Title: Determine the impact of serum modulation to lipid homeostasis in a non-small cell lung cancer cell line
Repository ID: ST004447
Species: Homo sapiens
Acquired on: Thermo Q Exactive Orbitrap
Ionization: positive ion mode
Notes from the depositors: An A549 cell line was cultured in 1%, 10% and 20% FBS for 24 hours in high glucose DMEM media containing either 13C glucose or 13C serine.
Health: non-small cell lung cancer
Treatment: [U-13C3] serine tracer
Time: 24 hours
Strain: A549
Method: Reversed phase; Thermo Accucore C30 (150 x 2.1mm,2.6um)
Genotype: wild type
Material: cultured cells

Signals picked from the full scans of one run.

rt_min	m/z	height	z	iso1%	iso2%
30.90	780.758	3.2e5	-	-	-
30.90	629.195	2.8e5	-	-	-
30.92	896.296	7.8e4	-	-	-
30.93	781.762	2.1e5	-	-	-
30.93	369.351	9.1e4	-	-	-
30.95	542.391	8.9e4	-	-	-
30.98	682.486	8.9e4	-	-	-
30.99	666.657	8.5e4	-	-	-
30.99	760.463	7.9e4	-	-	-
31.00	284.294	8.3e4	-	-	-
31.08	607.456	7.9e4	-	-	-
31.08	465.127	7.9e4	-	-	-
31.11	394.196	1.2e5	-	-	-
31.17	567.554	1.2e5	-	-	-
31.17	549.416	7.8e4	-	-	-
31.18	925.270	8.8e4	-	-	-
31.28	666.657	7.9e4	-	-	-
31.29	718.385	8.1e4	-	-	-
31.31	512.494	1.0e5	-	-	-
31.32	460.275	9.0e4	-	-	-
31.32	788.573	8.9e4	-	-	-
31.33	521.512	8.8e4	-	-	-
31.35	299.079	1.0e5	-	-	-
31.35	848.515	8.8e4	-	-	-
31.35	760.463	7.7e4	-	-	-
31.39	644.493	8.0e4	-	-	-
31.42	279.159	3.1e5	-	-	-
31.42	227.022	1.7e5	-	-	-
31.44	804.488	8.8e4	-	-	-
31.45	602.589	1.6e5	1	32	-
31.46	543.339	7.8e4	-	-	-
31.48	754.742	1.1e5	-	-	-
31.52	549.416	9.0e4	-	-	-
31.53	464.130	8.2e4	-	-	-
31.56	322.177	8.2e4	-	-	-
31.59	481.156	1.4e5	-	-	-
31.60	399.250	1.3e5	-	-	-
31.70	520.395	9.2e4	-	-	-
31.76	436.217	3.4e5	-	-	-
31.76	1314.313	1.3e5	-	-	-
31.77	1280.350	8.9e4	-	-	-
31.78	289.058	1.1e5	-	-	-
31.79	510.478	1.7e5	-	-	-
31.83	235.119	1.9e5	-	-	-
31.94	1280.351	8.0e4	-	-	-
31.97	249.133	1.8e5	-	-	-
31.97	588.316	1.2e5	-	-	-
31.97	271.169	4.8e5	-	-	-
32.02	272.172	9.6e4	-	-	-
32.04	477.464	1.1e5	-	-	-
32.09	298.082	1.5e5	-	-	-
32.09	353.266	1.1e5	-	-	-
32.10	273.184	9.2e4	-	-	-
32.11	497.259	1.1e5	-	-	-
32.13	497.438	7.7e4	-	-	-
32.14	450.233	9.3e4	-	-	-
32.14	484.462	8.9e4	-	-	-
32.17	357.146	1.3e5	-	-	-
32.19	360.362	1.1e5	-	-	-
32.21	1354.369	9.3e4	-	-	-
32.21	670.242	8.1e4	-	-	-
32.25	1164.286	1.2e5	-	-	-
32.32	538.287	8.9e4	-	-	-
32.33	483.459	2.5e5	-	-	-
32.33	465.216	1.4e5	-	-	-
32.41	394.196	1.0e5	-	-	-
32.42	464.130	7.9e4	-	-	-
32.46	551.483	2.0e5	-	-	-
32.50	588.317	1.1e5	-	-	-
32.52	579.514	1.5e5	-	-	-
32.58	329.211	1.5e5	-	-	-
32.60	311.146	8.3e4	-	-	-
32.62	283.169	1.2e5	-	-	-
32.65	607.546	1.1e5	-	-	-
32.67	482.447	1.2e5	-	-	-
32.68	267.171	2.2e5	-	-	-
32.68	630.331	1.9e5	-	-	-
32.68	613.163	8.0e4	-	-	-
32.82	836.237	9.9e4	-	-	-
32.84	449.432	8.3e4	-	-	-
32.87	587.366	9.7e4	-	-	-
32.88	782.774	1.2e5	-	-	-
32.91	539.522	2.0e5	-	-	-
32.98	984.274	8.0e4	-	-	-
33.01	521.326	7.9e4	-	-	-
33.03	1354.369	8.5e4	-	-	-
33.07	322.176	8.9e4	-	-	-
33.15	446.119	9.5e4	-	-	-
33.16	607.456	7.8e4	-	-	-
33.17	1292.311	1.0e5	-	-	-
33.20	533.528	7.9e4	-	-	-
33.27	322.174	1.4e5	-	-	-
33.30	521.326	7.9e4	-	-	-
33.33	438.306	8.7e4	-	-	-
33.41	1350.372	8.6e4	-	-	-
33.43	322.176	1.1e5	-	-	-
33.44	587.273	2.1e5	-	-	-
33.44	523.452	1.7e5	-	-	-
33.44	343.105	1.4e5	-	-	-
33.44	516.292	1.0e5	-	-	-
33.45	549.415	9.3e4	-	-	-
33.45	587.366	8.4e4	-	-	-
33.48	1280.350	8.2e4	-	-	-
33.50	630.331	1.5e5	-	-	-
33.51	381.297	1.2e5	-	-	-
33.51	332.331	9.9e4	-	-	-
33.53	338.144	1.8e5	-	-	-
33.59	1280.349	8.0e4	-	-	-
33.62	910.258	8.0e4	-	-	-
33.68	887.155	9.2e4	-	-	-
33.70	360.323	4.1e5	-	-	-
33.70	552.485	9.1e4	-	-	-
33.73	361.326	9.2e4	-	-	-
33.81	951.167	1.1e5	-	-	-
33.81	1335.242	9.3e4	-	-	-
33.86	721.576	1.1e5	-	-	-
33.90	1015.180	1.2e5	-	-	-
33.90	340.393	8.2e4	-	-	-
33.94	203.052	1.7e5	-	-	-
33.96	685.435	1.2e5	-	-	-
33.98	254.161	3.2e5	-	-	-
33.98	1143.204	1.0e5	-	-	-
33.99	737.129	8.5e4	-	-	-
34.00	368.425	3.8e5	1	31	-
34.03	469.168	9.8e4	-	-	-
34.05	1271.231	9.5e4	-	-	-
34.05	1207.218	9.3e4	-	-	-
34.07	1353.370	7.9e4	-	-	-
34.07	801.142	7.8e4	-	-	-
34.08	384.193	1.8e5	-	-	-
34.12	1314.311	7.8e4	-	-	-
34.15	337.074	2.4e5	-	-	-
34.16	329.156	1.3e5	-	-	-
34.19	1079.192	1.1e5	-	-	-
34.25	322.176	7.8e4	-	-	-
34.27	327.141	1.0e5	-	-	-
34.27	341.028	9.8e4	-	-	-
34.28	217.104	1.8e5	-	-	-
34.35	393.297	2.0e5	-	-	-
34.38	604.245	8.6e4	-	-	-
34.39	263.083	1.1e5	-	-	-
34.43	425.214	1.0e5	-	-	-
34.45	343.136	1.2e5	-	-	-
34.48	285.065	9.4e4	-	-	-
34.50	299.043	2.5e5	-	-	-
34.51	241.101	4.3e5	1	10	-
34.53	262.091	2.0e5	-	-	-
34.53	411.093	2.6e5	-	-	-
34.59	519.241	1.8e5	1	27	-
34.60	216.922	1.8e5	-	-	-
34.63	256.104	1.3e5	-	-	-
34.64	284.073	1.9e5	-	-	-
34.65	329.193	8.7e4	-	-	-
34.66	360.149	2.5e5	-	-	-
34.68	419.044	1.6e5	-	-	-
34.68	351.057	1.3e5	-	-	-
34.71	277.082	4.0e5	-	-	-
34.71	299.065	1.3e5	-	-	-
34.71	343.208	1.3e5	-	-	-
34.72	673.116	8.4e4	-	-	-
34.73	277.061	1.2e5	-	-	-
34.74	427.067	1.4e5	-	-	-
34.74	624.846	8.8e4	-	-	-
34.75	487.032	9.3e4	-	-	-
34.79	555.019	7.7e4	-	-	-
34.80	645.272	3.8e5	1	28	-
34.80	661.245	9.3e4	-	-	-
34.81	362.926	2.1e5	-	-	-
34.81	271.115	2.0e5	-	-	-
34.81	420.884	1.5e5	-	-	-
34.81	301.140	1.3e5	-	-	-
34.81	294.938	1.3e5	-	-	-
34.81	485.112	1.3e5	1	34	-
34.81	352.897	1.0e5	-	-	-
34.82	591.224	1.7e5	-	-	-
34.82	488.872	1.2e5	-	-	-
34.82	501.086	9.0e4	-	-	-
34.82	387.235	8.7e4	-	-	-
34.84	400.167	1.1e5	-	-	-
34.85	342.102	8.8e4	-	-	-
34.86	326.128	6.0e5	-	-	-
34.86	590.228	4.2e5	-	-	-
34.86	258.110	3.3e5	-	-	-
34.86	430.913	3.1e5	-	-	-
34.86	413.120	2.9e5	-	-	-
34.86	498.901	1.6e5	-	-	-
34.86	389.250	1.5e5	-	-	-
34.86	566.890	1.2e5	-	-	-
34.86	242.925	1.1e5	-	-	-
34.86	821.377	9.9e4	-	-	-
34.86	556.859	9.8e4	-	-	-
34.86	241.068	8.0e4	-	-	-
35.38	220.191	2.4e5	-	-	-
35.38	206.175	1.1e5	-	-	-
35.38	218.175	8.2e4	-	-	-
35.38	236.186	8.0e4	-	-	-
35.38	250.201	7.9e4	-	-	-
35.48	220.040	9.8e4	-	-	-
35.51	363.790	7.9e4	-	-	-
35.61	220.191	1.6e5	1	9	-
35.61	203.176	8.6e4	-	-	-
35.67	220.039	2.1e5	-	-	-
35.77	379.014	1.3e5	-	-	-
